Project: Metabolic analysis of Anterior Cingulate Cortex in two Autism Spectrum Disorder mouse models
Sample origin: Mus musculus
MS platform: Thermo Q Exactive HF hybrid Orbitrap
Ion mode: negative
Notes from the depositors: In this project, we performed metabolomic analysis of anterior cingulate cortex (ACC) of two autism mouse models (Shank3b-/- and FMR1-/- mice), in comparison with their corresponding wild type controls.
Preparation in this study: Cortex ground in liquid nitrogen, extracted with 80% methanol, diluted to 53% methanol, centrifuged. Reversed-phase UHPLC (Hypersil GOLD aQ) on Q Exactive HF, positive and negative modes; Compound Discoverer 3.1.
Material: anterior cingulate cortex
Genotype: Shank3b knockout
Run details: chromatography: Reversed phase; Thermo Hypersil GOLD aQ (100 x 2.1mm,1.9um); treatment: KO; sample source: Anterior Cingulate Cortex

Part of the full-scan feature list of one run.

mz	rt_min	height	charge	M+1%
116.9291	0.11	5.7e6	-	-
115.9213	0.11	5.0e6	-	-
162.8942	0.11	4.2e6	-	-
160.8935	0.11	2.8e6	-	-
159.8947	0.11	2.7e6	-	-
156.8956	0.11	2.6e6	-	-
141.0177	0.11	2.4e6	-	-
161.8948	0.11	1.6e6	-	-
158.8940	0.11	1.5e6	-	-
116.9291	0.43	1.6e6	-	-
115.9212	0.43	1.4e6	-	-
223.0288	0.49	2.0e6	-	-
160.8935	0.52	2.2e6	-	-
156.8955	0.52	2.0e6	-	-
116.9290	0.52	1.0e7	-	-
158.9398	0.52	4.1e6	-	-
162.8942	0.52	3.2e6	-	-
159.8946	0.52	2.1e6	-	-
142.9256	0.52	1.8e6	-	-
159.9399	0.52	1.6e6	-	-
164.8961	0.52	1.2e6	-	-
235.9741	0.53	2.7e8	1	5
370.9238	0.53	1.4e8	-	-
234.9763	0.53	1.3e8	-	-
369.9259	0.53	1.1e8	-	-
236.9717	0.53	4.6e7	-	-
371.9208	0.53	4.2e7	1	20
413.9326	0.53	2.9e7	-	-
368.9280	0.53	2.4e7	-	-
410.9388	0.53	1.7e7	-	-
414.9309	0.53	1.7e7	-	-
115.9212	0.53	1.1e7	-	-
382.9438	0.53	9.9e6	-	-
191.9843	0.53	8.0e6	1	5
356.9077	0.53	7.6e6	-	-
238.9694	0.53	6.6e6	-	-
415.9288	0.53	6.6e6	1	31
397.9198	0.53	6.4e6	-	-
398.9173	0.53	6.2e6	-	-
355.9100	0.53	5.2e6	-	-
